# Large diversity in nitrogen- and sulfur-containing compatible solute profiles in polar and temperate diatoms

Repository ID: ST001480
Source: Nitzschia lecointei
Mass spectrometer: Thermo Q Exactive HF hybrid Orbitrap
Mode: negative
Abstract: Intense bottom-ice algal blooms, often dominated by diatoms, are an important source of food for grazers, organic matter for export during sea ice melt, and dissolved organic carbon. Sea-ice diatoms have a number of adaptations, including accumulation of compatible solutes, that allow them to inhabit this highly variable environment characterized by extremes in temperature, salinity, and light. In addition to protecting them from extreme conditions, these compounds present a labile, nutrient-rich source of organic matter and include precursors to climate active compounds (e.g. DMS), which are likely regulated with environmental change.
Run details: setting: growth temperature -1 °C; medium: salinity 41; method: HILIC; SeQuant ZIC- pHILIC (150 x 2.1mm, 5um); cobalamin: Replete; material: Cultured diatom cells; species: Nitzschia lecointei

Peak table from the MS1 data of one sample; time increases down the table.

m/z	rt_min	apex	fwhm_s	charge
215.129	2.63	3.0e5	7	-
61.998	2.63	1.8e5	8	-
443.193	2.63	1.1e5	5	-
61.017	2.64	6.3e5	6	-
60.967	2.64	5.8e5	8	-
193.066	2.64	2.9e5	9	-
381.229	2.64	1.6e5	5	-
114.019	2.64	1.6e5	54	-
237.124	2.66	7.4e5	9	-
153.073	2.66	3.3e5	5	-
227.456	2.66	2.2e5	45	-
92.020	2.68	4.3e5	5	-
227.140	2.68	1.9e5	5	-
227.202	2.68	1.2e5	5	-
381.192	2.69	5.3e5	5	-
140.010	2.69	3.8e5	5	-
351.218	2.69	3.8e5	5	-
93.018	2.69	3.4e5	5	-
312.171	2.69	2.9e5	4	-
163.076	2.69	2.8e5	7	-
227.092	2.69	2.7e5	3	-
531.245	2.69	2.5e5	5	-
215.049	2.69	2.5e5	6	-
169.086	2.69	1.7e5	11	-
101.023	2.69	1.7e5	15	-
225.113	2.69	1.3e5	10	-
87.008	2.69	1.1e5	5	-
397.187	2.71	6.9e5	5	-
178.027	2.71	6.8e5	4	-
159.102	2.71	6.5e5	4	-
399.203	2.71	4.5e5	4	-
204.033	2.71	4.3e5	3	-
117.055	2.71	3.1e5	4	-
186.113	2.71	3.0e5	4	-
167.071	2.71	3.0e5	3	-
157.086	2.71	2.9e5	5	-
311.150	2.71	2.9e5	3	-
413.182	2.71	2.8e5	5	-
141.055	2.71	2.7e5	5	-
267.124	2.71	2.6e5	8	-
415.198	2.71	2.5e5	4	-
143.070	2.71	2.4e5	6	-
283.119	2.71	1.9e5	4	-
277.145	2.71	1.5e5	5	-
85.028	2.72	5.5e5	8	-
87.044	2.72	5.4e5	5	-
133.991	2.72	2.5e5	5	-
323.150	2.74	5.2e5	9	-
171.066	2.74	2.0e5	8	-
60.967	2.75	5.3e5	10	-
61.017	2.75	3.1e5	11	-
74.993	2.77	3.3e5	20	-
164.035	2.77	1.8e5	33	-
161.071	2.77	9.7e4	7	-
60.957	2.78	3.1e5	8	-
137.035	2.78	1.8e5	22	-
199.170	2.78	1.5e5	46	-
90.970	2.78	1.5e5	23	-
99.019	2.78	1.1e5	9	-
139.075	2.78	1.1e5	6	-
194.905	2.81	2.7e5	28	-
60.973	2.81	1.7e5	29	-
169.097	2.81	1.1e5	4	-
61.003	2.83	4.4e5	14	-
61.027	2.83	3.2e5	10	-
138.066	2.83	1.3e5	6	-
123.901	2.84	1.7e5	36	-
60.978	2.86	2.1e5	21	-
130.040	2.86	1.2e5	10	-
117.018	2.86	9.6e4	9	-
150.066	2.87	1.6e5	8	-
116.933	2.89	5.2e5	47	-
185.082	2.89	1.0e5	13	-
339.904	2.90	4.4e5	26	-
111.055	2.92	1.3e5	17	-
107.024	2.92	9.2e4	10	-
159.067	2.94	1.3e5	17	-
60.979	2.95	3.1e5	18	-
61.027	2.97	3.3e5	11	-
75.008	3.04	5.7e5	26	-
101.023	3.04	8.7e4	8	-
132.056	3.06	5.7e5	4	-
145.051	3.06	3.1e5	21	-
227.450	3.06	2.0e5	9	-
65.013	3.06	1.8e5	9	-
61.115	3.07	5.7e5	17	-
60.869	3.07	5.7e5	17	-
72.008	3.09	1.2e5	12	-
60.957	3.10	2.6e5	14	-
114.019	3.10	1.2e5	8	-
293.176	3.10	8.2e4	7	-
60.967	3.15	6.0e5	10	-
134.046	3.15	2.9e5	19	-
114.935	3.17	6.8e5	25	-
214.080	3.17	2.5e5	32	-
72.992	3.17	1.2e5	8	-
148.952	3.17	7.3e4	8	-
130.040	3.18	1.8e5	18	-
63.999	3.18	1.5e5	9	-
110.975	3.20	1.3e5	19	-
88.003	3.20	1.2e5	6	-
61.027	3.21	2.9e5	32	-
227.452	3.21	1.9e5	18	-
82.040	3.23	4.8e5	5	-
107.043	3.23	1.9e5	24	-
121.051	3.23	1.6e5	12	-
61.008	3.23	1.4e5	7	-
148.051	3.23	1.4e5	7	-
136.051	3.23	1.4e5	36	-
167.931	3.26	1.9e5	23	-
118.040	3.26	1.1e5	15	-
206.163	3.29	1.1e5	18	-
115.039	3.30	1.5e5	23	-
84.950	3.32	5.7e5	23	-
129.055	3.34	1.6e5	18	-
89.023	3.34	1.5e5	16	-
109.941	3.35	1.3e5	7	-
143.070	3.40	1.2e5	7	-
88.039	3.41	1.4e5	34	-
60.980	3.43	4.7e5	5	-
61.010	3.46	1.6e5	7	-
165.078	3.46	1.5e5	21	-
132.056	3.47	5.9e5	4	-
145.051	3.47	5.0e5	6	-
82.029	3.47	4.4e5	7	-
81.045	3.47	4.1e5	6	-
120.056	3.47	3.6e5	7	-
121.051	3.47	3.5e5	6	-
68.013	3.47	3.5e5	5	-
133.051	3.47	3.5e5	6	-
110.035	3.47	3.2e5	6	-
105.045	3.47	2.8e5	10	-
111.055	3.47	2.4e5	6	-
163.062	3.47	2.4e5	6	-
121.040	3.47	2.3e5	14	-
95.024	3.47	2.3e5	10	-
99.019	3.47	2.1e5	10	-
134.035	3.47	1.8e5	18	-
60.973	3.47	1.5e5	22	-
171.067	3.47	1.5e5	8	-
134.894	3.47	1.3e5	15	-
146.024	3.47	1.3e5	18	-
171.102	3.49	1.4e5	28	-
129.055	3.49	1.3e5	12	-
63.999	3.50	1.5e5	8	-
96.008	3.50	1.5e5	28	-
61.115	3.52	5.0e5	26	-
239.140	3.52	1.2e5	14	-
227.201	3.53	1.3e5	50	-
213.074	3.57	2.7e5	22	-
137.035	3.57	1.4e5	25	-
117.018	3.58	1.1e5	21	-
114.935	3.60	5.5e5	13	-
61.027	3.60	3.1e5	15	-
60.974	3.60	1.7e5	24	-
249.055	3.60	1.2e5	6	-
94.029	3.60	1.0e5	4	-
167.057	3.60	9.3e4	8	-
128.034	3.60	8.9e4	13	-
206.163	3.61	1.4e5	15	-
227.450	3.63	2.0e5	14	-
146.024	3.63	1.1e5	7	-
283.630	3.64	8.6e4	12	-
61.027	3.66	2.8e5	34	-
214.081	3.66	2.5e5	43	-
88.003	3.67	1.5e5	72	-
157.012	3.67	1.2e5	6	-
124.051	3.67	1.2e5	17	-
175.062	3.67	1.0e5	12	-
88.039	3.69	1.2e5	10	-
109.941	3.69	1.0e5	15	-
136.051	3.70	1.7e5	7	-
205.159	3.72	6.6e5	471	-
61.115	3.72	4.8e5	22	-
60.979	3.72	3.1e5	15	-
100.984	3.72	1.6e5	18	-
80.011	3.72	1.3e5	7	-
87.008	3.75	4.3e5	32	-
122.024	3.75	3.8e5	33	-
194.076	3.75	1.1e5	9	-
117.018	3.75	8.5e4	7	-
60.957	3.78	3.2e5	12	-
134.894	3.78	1.1e5	16	-
60.967	3.81	7.5e5	7	-
227.201	3.81	1.7e5	16	-
129.055	3.84	1.4e5	21	-
126.904	3.84	1.2e5	8	-
92.024	3.86	4.7e5	7	-
68.013	3.86	2.3e5	5	-
163.062	3.86	2.0e5	12	-
136.051	3.86	1.9e5	11	-
110.035	3.86	1.7e5	6	-
115.039	3.89	2.5e5	33	-
114.019	3.89	1.1e5	13	-
84.008	3.90	1.8e5	21	-
211.953	3.92	2.6e5	24	-
61.009	3.94	1.3e5	7	-
250.892	3.95	4.2e5	15	-
60.979	3.95	1.9e5	13	-
143.070	3.95	1.5e5	20	-
62.984	3.97	5.4e5	22	-
124.983	3.98	1.6e5	10	-
167.057	3.98	8.9e4	6	-
115.920	4.00	4.0e5	14	-
60.869	4.00	4.0e5	6	-
161.913	4.01	7.4e5	19	-
227.446	4.01	2.2e5	73	-
114.935	4.03	6.4e5	25	-
225.926	4.03	1.9e5	21	-
273.077	4.03	1.8e5	26	-
61.978	4.04	2.5e5	23	-
117.018	4.04	1.3e5	8	-
114.055	4.04	1.1e5	6	-
171.102	4.04	9.3e4	8	-
137.940	4.06	3.8e5	109	-
60.947	4.09	3.3e5	44	-
194.076	4.09	2.1e5	21	-
128.034	4.09	9.7e4	6	-
316.921	4.09	9.1e4	12	-
82.040	4.12	7.1e5	5	-
60.967	4.12	6.6e5	5	-
114.935	4.12	4.9e5	7	-
145.051	4.12	4.9e5	5	-
92.024	4.12	4.1e5	5	-
148.051	4.12	2.8e5	7	-
136.051	4.12	2.8e5	7	-
133.051	4.12	2.8e5	4	-
150.066	4.12	2.6e5	4	-
68.013	4.12	2.5e5	15	-
249.055	4.12	2.4e5	22	-
163.062	4.12	2.0e5	24	-
231.943	4.12	1.6e5	31	-
112.998	4.12	1.4e5	9	-
168.059	4.12	1.3e5	17	-
132.056	4.14	6.1e5	5	-
121.051	4.14	4.3e5	4	-
105.045	4.14	4.0e5	4	-
120.056	4.14	3.7e5	9	-
130.040	4.14	3.0e5	26	-
171.067	4.14	2.9e5	6	-
134.035	4.14	2.7e5	4	-
185.082	4.14	1.4e5	23	-
100.985	4.15	9.7e4	20	-
60.957	4.17	3.7e5	40	-
227.443	4.17	1.8e5	15	-
141.001	4.17	1.5e5	35	-
71.013	4.18	6.6e5	56	-
213.074	4.18	2.7e5	24	-
60.973	4.18	1.7e5	27	-
96.008	4.20	1.5e5	32	-
61.009	4.20	1.3e5	20	-
101.060	4.21	1.7e5	7	-
61.115	4.24	4.7e5	11	-
129.055	4.24	1.0e5	8	-
105.045	4.26	4.0e5	5	-
159.067	4.26	1.8e5	13	-
87.044	4.26	1.5e5	20	-
117.928	4.26	1.3e5	13	-
111.019	4.26	1.0e5	5	-
72.008	4.26	9.3e4	8	-
60.869	4.27	4.7e5	16	-
165.019	4.27	1.2e5	15	-
60.979	4.31	2.4e5	47	-
107.024	4.31	9.8e4	9	-
60.967	4.32	7.2e5	6	-
61.005	4.32	3.1e5	20	-
61.998	4.34	1.5e5	16	-
311.169	4.35	2.1e5	89	-
114.935	4.37	5.4e5	13	-
178.081	4.37	1.9e5	38	-
164.035	4.37	1.6e5	46	-
146.024	4.37	9.8e4	6	-
61.005	4.38	2.4e5	15	-
135.097	4.38	1.4e5	23	-
91.029	4.40	5.1e5	13	-
180.093	4.40	4.2e5	36	-
132.056	4.41	6.7e5	7	-
73.028	4.41	4.0e5	39	-
129.055	4.41	1.5e5	11	-
65.997	4.44	1.8e5	9	-
206.163	4.44	1.3e5	8	-
92.024	4.46	3.0e5	10	-
171.102	4.46	1.0e5	11	-
114.935	4.49	4.8e5	5	-
284.268	4.49	3.0e5	140	-
235.954	4.49	1.2e5	8	-
227.201	4.51	1.7e5	48	-
214.080	4.52	3.0e5	47	-
111.055	4.54	1.4e5	9	-
101.060	4.54	1.3e5	18	-
114.055	4.54	1.2e5	19	-
146.024	4.54	8.5e4	7	-
95.983	4.57	7.8e4	6	-
61.027	4.58	3.0e5	13	-
213.074	4.58	2.3e5	11	-
63.999	4.58	1.4e5	6	-
130.040	4.60	5.8e5	6	-
133.051	4.60	3.4e5	7	-
118.040	4.60	2.9e5	30	-
87.008	4.65	8.6e4	10	-
60.982	4.68	7.2e5	6	-
180.090	4.68	2.2e5	8	-
88.003	4.69	1.3e5	18	-
239.140	4.69	1.2e5	21	-
61.027	4.71	3.1e5	15	-
65.013	4.72	6.3e5	5	-
145.051	4.72	6.2e5	5	-
120.056	4.72	4.6e5	7	-
68.013	4.72	4.5e5	10	-
136.051	4.72	3.8e5	3	-
92.024	4.72	3.8e5	5	-
111.055	4.72	3.4e5	9	-
121.051	4.72	3.1e5	7	-
150.066	4.72	2.8e5	7	-
134.035	4.72	2.8e5	11	-
148.051	4.72	2.4e5	5	-
118.040	4.72	2.4e5	8	-
107.024	4.72	1.9e5	7	-
114.019	4.72	1.4e5	8	-
167.057	4.72	1.1e5	10	-
114.935	4.74	6.3e5	16	-
60.974	4.74	1.6e5	7	-
206.163	4.74	9.9e4	5	-
95.983	4.75	1.3e5	6	-
74.993	4.77	1.5e5	19	-
129.055	4.77	1.5e5	13	-
117.928	4.80	2.1e5	63	-
309.113	4.82	1.3e5	15	-
146.024	4.82	9.8e4	9	-
128.034	4.83	1.3e5	39	-
114.935	4.85	6.0e5	4	-
249.970	4.85	2.9e5	150	-
215.092	4.85	1.4e5	22	-
256.236	4.86	3.6e5	31	-
84.008	4.86	1.8e5	67	-
213.074	4.88	2.0e5	7	-
227.441	4.88	1.9e5	21	-
194.905	4.91	2.5e5	46	-
82.040	4.92	7.4e5	4	-
114.935	4.92	5.8e5	5	-
206.163	4.92	1.0e5	9	-
199.170	4.94	1.7e5	81	-
114.055	4.94	1.4e5	20	-
129.055	4.94	1.1e5	8	-
93.000	4.96	2.8e5	19	-
61.017	4.97	4.9e5	26	-
141.001	4.97	1.7e5	97	-
114.935	4.99	5.1e5	4	-
65.013	5.00	4.8e5	11	-
92.024	5.00	4.4e5	8	-
309.113	5.00	9.4e4	6	-
128.034	5.00	8.5e4	5	-
213.074	5.02	2.4e5	8	-
61.998	5.02	1.7e5	9	-
117.018	5.02	9.5e4	6	-
61.027	5.03	2.4e5	7	-
114.935	5.05	5.7e5	5	-
61.036	5.05	3.1e5	22	-
105.045	5.06	5.9e5	5	-
121.051	5.06	5.4e5	7	-
130.040	5.06	5.3e5	6	-
171.067	5.06	5.1e5	8	-
133.051	5.06	4.8e5	8	-
163.062	5.06	3.4e5	13	-
124.050	5.06	1.6e5	7	-
277.145	5.06	1.4e5	20	-
293.176	5.06	1.1e5	26	-
206.163	5.06	9.1e4	7	-
96.959	5.08	5.4e5	24	-
61.027	5.14	2.8e5	18	-
167.057	5.14	7.5e4	7	-
73.028	5.16	1.5e5	11	-
169.098	5.16	7.9e4	6	-
92.024	5.19	6.6e5	4	-
120.056	5.19	6.4e5	6	-
134.035	5.19	5.2e5	5	-
60.869	5.19	5.2e5	12	-
68.013	5.19	5.0e5	7	-
105.045	5.19	5.0e5	6	-
82.029	5.19	4.5e5	9	-
131.035	5.19	4.3e5	6	-
136.051	5.19	4.2e5	6	-
81.045	5.19	4.2e5	7	-
150.066	5.19	4.0e5	4	-
122.035	5.19	3.8e5	9	-
138.066	5.19	3.4e5	6	-
163.062	5.19	3.4e5	10	-
86.024	5.19	3.2e5	12	-
111.055	5.19	3.2e5	9	-
65.997	5.19	3.2e5	23	-
148.051	5.19	3.1e5	16	-
147.067	5.19	3.0e5	6	-
107.024	5.19	2.9e5	8	-
60.979	5.19	2.9e5	23	-
99.019	5.19	2.7e5	6	-
124.051	5.19	2.7e5	3	-
114.019	5.19	2.4e5	7	-
177.078	5.19	1.4e5	11	-
60.973	5.20	1.7e5	11	-
146.024	5.20	1.2e5	4	-
